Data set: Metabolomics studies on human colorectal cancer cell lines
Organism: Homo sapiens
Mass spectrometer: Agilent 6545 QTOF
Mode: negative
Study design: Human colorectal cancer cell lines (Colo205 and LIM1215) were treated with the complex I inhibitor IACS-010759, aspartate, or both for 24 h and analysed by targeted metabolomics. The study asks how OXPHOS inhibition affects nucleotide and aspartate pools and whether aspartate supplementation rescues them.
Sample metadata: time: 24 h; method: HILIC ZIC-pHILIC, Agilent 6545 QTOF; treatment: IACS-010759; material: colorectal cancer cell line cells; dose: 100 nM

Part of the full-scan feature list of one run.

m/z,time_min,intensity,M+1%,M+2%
172.958,5.72,2.9e3,-,-
326.030,5.72,2.8e3,-,-
247.458,5.73,3.6e3,-,-
354.051,5.73,3.4e3,-,-
257.084,5.74,3.2e3,-,-
436.109,5.74,2.8e3,-,-
418.099,5.76,4.8e3,-,-
172.991,5.77,3.9e3,-,-
173.045,5.77,3.7e3,-,-
373.087,5.77,3.1e3,-,-
339.221,5.79,2.4e3,-,-
391.094,5.81,2.6e3,-,-
164.035,5.82,3.1e3,-,-
76.981,5.82,2.7e3,-,-
60.010,5.83,2.3e3,-,-
115.920,5.83,2.1e3,-,-
250.979,5.84,3.0e3,-,-
95.981,5.88,2.1e3,-,-
253.018,5.89,3.3e3,-,-
198.971,5.89,2.1e3,-,-
354.074,5.93,2.3e3,-,-
848.635,5.94,3.4e3,54,-
120.053,5.96,5.9e3,-,-
252.034,5.97,9.2e3,-,-
433.068,5.97,2.3e3,-,-
436.087,5.98,6.9e3,-,-
108.998,6.02,3.3e3,-,-
250.980,6.02,2.6e3,-,-
835.531,6.02,2.1e3,-,-
560.900,6.03,4.3e3,-,-
247.456,6.05,4.1e3,-,-
416.111,6.06,4.4e3,-,-
208.025,6.06,2.3e3,-,-
331.000,6.08,2.3e3,-,-
594.990,6.09,2.4e3,-,-
434.124,6.11,2.9e3,-,-
250.979,6.11,2.6e3,-,-
373.104,6.12,2.5e3,-,-
863.562,6.14,2.1e3,-,-
471.966,6.16,3.1e3,-,-
